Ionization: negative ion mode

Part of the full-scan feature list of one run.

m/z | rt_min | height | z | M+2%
208.839 | 17.94 | 3.1e1 | - | -
138.873 | 17.94 | 2.8e1 | - | -
459.752 | 17.94 | 2.8e1 | - | -
521.708 | 17.94 | 2.6e1 | - | -
498.691 | 17.94 | 2.5e1 | - | -
209.835 | 17.94 | 2.4e1 | - | -
833.524 | 17.94 | 1.9e1 | - | -
330.789 | 17.94 | 1.9e1 | - | -
654.657 | 17.95 | 4.1e1 | - | -
414.757 | 17.95 | 3.3e1 | - | -
689.611 | 17.95 | 2.5e1 | - | -
714.599 | 17.95 | 2.5e1 | - | -
648.623 | 17.95 | 2.4e1 | - | -
215.870 | 17.95 | 2.0e1 | - | -
542.708 | 17.95 | 1.9e1 | - | -
558.704 | 17.95 | 1.8e1 | - | -
758.584 | 17.95 | 1.1e1 | - | -
759.578 | 17.96 | 3.6e1 | - | -
115.915 | 17.96 | 1.9e1 | - | -
784.551 | 17.96 | 1.6e1 | - | -
379.785 | 17.97 | 4.1e1 | - | -
435.727 | 17.97 | 2.8e1 | - | -
422.774 | 17.97 | 2.6e1 | - | -
508.708 | 17.97 | 2.4e1 | - | -
346.789 | 17.97 | 1.8e1 | - | -
724.555 | 17.97 | 1.5e1 | - | -
523.705 | 17.98 | 3.3e1 | - | -
117.933 | 17.98 | 2.6e1 | - | -
804.561 | 17.98 | 2.5e1 | - | -
219.873 | 17.98 | 2.4e1 | - | -
144.944 | 17.98 | 2.0e1 | - | -
299.825 | 17.98 | 1.9e1 | - | -
459.763 | 17.98 | 1.7e1 | - | -
488.701 | 17.98 | 1.5e1 | - | -
342.818 | 17.99 | 3.1e1 | - | -
391.776 | 17.99 | 2.9e1 | - | -
626.639 | 17.99 | 2.7e1 | - | -
636.656 | 17.99 | 2.4e1 | - | -
492.730 | 17.99 | 2.3e1 | - | -
708.587 | 17.99 | 2.0e1 | - | -
806.558 | 17.99 | 1.5e1 | - | -
183.013 | 17.99 | 1.5e1 | - | -
332.797 | 18.00 | 3.3e1 | - | -
564.675 | 18.00 | 2.6e1 | - | -
876.484 | 18.00 | 1.9e1 | - | -
162.936 | 18.00 | 1.5e1 | - | -
132.868 | 18.00 | 1.3e1 | - | -
118.945 | 18.00 | 1.1e1 | - | -
424.788 | 18.00 | 4.1e1 | - | -
642.642 | 18.00 | 3.1e1 | - | -
790.574 | 18.00 | 3.1e1 | - | -
611.714 | 18.00 | 2.8e1 | - | -
207.838 | 18.00 | 2.6e1 | - | -
264.862 | 18.00 | 2.4e1 | - | -
183.019 | 18.00 | 1.8e1 | - | -
136.866 | 18.00 | 1.6e1 | - | -
326.763 | 18.00 | 1.4e1 | - | -
634.661 | 18.00 | 1.3e1 | - | -
638.655 | 18.01 | 4.4e1 | - | -
364.797 | 18.01 | 4.1e1 | - | -
687.645 | 18.01 | 3.3e1 | - | -
658.638 | 18.01 | 3.3e1 | - | -
362.790 | 18.01 | 2.6e1 | - | -
703.626 | 18.01 | 2.2e1 | - | -
135.905 | 18.01 | 2.2e1 | - | -
101.940 | 18.01 | 2.0e1 | - | -
470.770 | 18.01 | 1.9e1 | - | -
769.578 | 18.01 | 1.2e1 | - | -
334.792 | 18.02 | 4.9e1 | - | -
568.710 | 18.02 | 3.5e1 | - | -
654.644 | 18.02 | 3.4e1 | - | -
640.650 | 18.02 | 3.1e1 | - | -
609.657 | 18.02 | 2.9e1 | - | -
802.580 | 18.02 | 2.4e1 | - | -
629.692 | 18.02 | 1.6e1 | - | -
336.795 | 18.03 | 2.7e1 | - | -
391.789 | 18.03 | 2.4e1 | - | -
347.798 | 18.03 | 2.1e1 | - | -
465.775 | 18.03 | 2.0e1 | - | -
387.793 | 18.03 | 1.6e1 | - | -
674.619 | 18.03 | 1.4e1 | - | -
525.714 | 18.04 | 4.5e1 | - | -
642.649 | 18.04 | 3.3e1 | - | -
116.930 | 18.04 | 3.2e1 | - | -
363.793 | 18.04 | 1.8e1 | - | -
792.569 | 18.04 | 1.5e1 | - | -
145.933 | 18.05 | 4.1e1 | - | -
607.646 | 18.05 | 1.6e1 | - | -
542.722 | 18.05 | 1.5e1 | - | -
655.640 | 18.05 | 1.3e1 | - | -
455.778 | 18.05 | 2.5e1 | - | -
117.937 | 18.05 | 2.0e1 | - | -
494.710 | 18.05 | 1.9e1 | - | -
100.953 | 18.05 | 1.4e1 | - | -
174.879 | 18.06 | 5.0e1 | - | -
496.718 | 18.06 | 3.5e1 | - | -
387.799 | 18.06 | 1.1e1 | - | -
573.708 | 18.06 | 1.0e1 | - | -
490.706 | 18.06 | 9.1e0 | - | -
481.727 | 18.07 | 1.9e1 | - | -
540.725 | 18.07 | 1.4e1 | - | -
802.554 | 18.07 | 1.3e1 | - | -
303.811 | 18.07 | 1.1e1 | - | -
398.754 | 18.07 | 8.1e0 | - | -
190.876 | 18.08 | 2.1e1 | - | -
704.629 | 18.08 | 1.8e1 | - | -
856.473 | 18.08 | 1.0e1 | - | -
677.607 | 18.09 | 1.5e1 | - | -
130.890 | 18.09 | 1.1e1 | - | -
852.487 | 18.09 | 9.3e0 | - | -
615.705 | 18.10 | 3.7e1 | - | -
597.729 | 18.10 | 9.1e0 | - | -
165.912 | 18.10 | 6.1e0 | - | -
364.798 | 18.11 | 3.2e1 | - | -
664.640 | 18.11 | 1.2e1 | - | -
556.711 | 18.11 | 1.1e1 | - | -
178.977 | 18.11 | 8.1e0 | - | -
145.935 | 18.11 | 3.2e1 | - | -
525.716 | 18.11 | 3.1e1 | - | -
510.734 | 18.11 | 1.8e1 | - | -
673.627 | 18.11 | 1.5e1 | - | -
100.932 | 18.11 | 1.4e1 | - | -
365.795 | 18.12 | 7.5e0 | - | -
188.935 | 18.13 | 1.2e1 | - | -
126.882 | 18.13 | 6.1e0 | - | -
626.655 | 18.14 | 1.0e1 | - | -
404.723 | 18.14 | 4.4e0 | - | -
134.985 | 18.15 | 1.0e1 | - | -
541.704 | 18.16 | 2.5e1 | - | -
333.788 | 18.16 | 7.9e0 | - | -
135.904 | 18.16 | 7.1e0 | - | -
671.629 | 18.16 | 2.1e1 | - | -
391.775 | 18.16 | 1.5e1 | - | -
455.763 | 18.16 | 1.0e1 | - | -
115.924 | 18.16 | 8.1e0 | - | -
521.715 | 18.18 | 1.7e1 | - | -
180.900 | 18.18 | 1.3e1 | - | -
129.881 | 18.19 | 1.3e1 | - | -
142.948 | 18.19 | 7.1e0 | - | -
506.731 | 18.20 | 6.1e0 | - | -
701.589 | 18.20 | 5.1e0 | - | -
116.930 | 18.21 | 2.0e1 | - | -
642.628 | 18.21 | 1.5e1 | - | -
475.708 | 18.21 | 5.1e0 | - | -
145.930 | 18.22 | 3.2e1 | - | -
469.774 | 18.22 | 3.0e1 | - | -
480.709 | 18.22 | 1.7e1 | - | -
146.890 | 18.22 | 1.1e1 | - | -
191.934 | 18.22 | 7.8e0 | - | -
370.756 | 18.22 | 7.1e0 | - | -
184.881 | 18.22 | 3.6e0 | - | -
152.894 | 18.22 | 2.6e1 | - | -
278.851 | 18.22 | 1.3e1 | - | -
569.679 | 18.22 | 1.1e1 | - | -
465.785 | 18.22 | 1.0e1 | - | -
130.886 | 18.22 | 9.5e0 | - | -
412.770 | 18.22 | 7.4e0 | - | -
722.595 | 18.22 | 7.1e0 | - | -
350.838 | 18.23 | 9.1e0 | - | -
150.916 | 18.24 | 1.0e1 | - | -
180.903 | 18.24 | 1.0e1 | - | -
498.735 | 18.24 | 8.1e0 | - | -
178.977 | 18.24 | 7.8e0 | - | -
132.870 | 18.24 | 7.2e0 | - | -
164.898 | 18.24 | 5.1e0 | - | -
156.896 | 18.24 | 4.1e0 | - | -
537.723 | 18.25 | 1.2e1 | - | -
673.664 | 18.25 | 8.1e0 | - | -
115.915 | 18.25 | 5.1e0 | - | -
126.885 | 18.25 | 4.1e0 | - | -
570.710 | 18.26 | 2.5e1 | - | -
508.715 | 18.26 | 9.1e0 | - | -
500.699 | 18.26 | 5.1e0 | - | -
352.856 | 18.27 | 2.9e1 | - | -
160.895 | 18.27 | 1.2e1 | - | -
188.932 | 18.27 | 7.1e0 | - | -
101.946 | 18.27 | 7.1e0 | - | -
250.849 | 18.27 | 3.3e0 | - | -
736.545 | 18.27 | 3.0e0 | - | -
334.788 | 18.27 | 2.2e1 | - | -
206.976 | 18.27 | 1.7e1 | - | -
494.753 | 18.27 | 7.1e0 | - | -
172.886 | 18.27 | 6.6e0 | - | -
336.857 | 18.29 | 2.6e1 | - | -
512.741 | 18.29 | 7.1e0 | - | -
129.880 | 18.30 | 9.5e0 | - | -
303.864 | 18.30 | 7.6e0 | - | -
218.871 | 18.31 | 3.4e1 | - | -
174.877 | 18.31 | 2.3e1 | - | -
541.719 | 18.31 | 1.1e1 | - | -
305.859 | 18.31 | 1.1e1 | - | -
570.719 | 18.32 | 2.1e1 | - | -
100.933 | 18.32 | 1.4e1 | - | -
145.885 | 18.32 | 7.8e0 | - | -
146.887 | 18.32 | 7.1e0 | - | -
364.800 | 18.33 | 1.8e1 | - | -
488.692 | 18.33 | 3.0e0 | - | -
183.017 | 18.35 | 1.8e1 | - | -
178.983 | 18.35 | 1.1e1 | - | -
162.983 | 18.36 | 1.1e1 | - | -
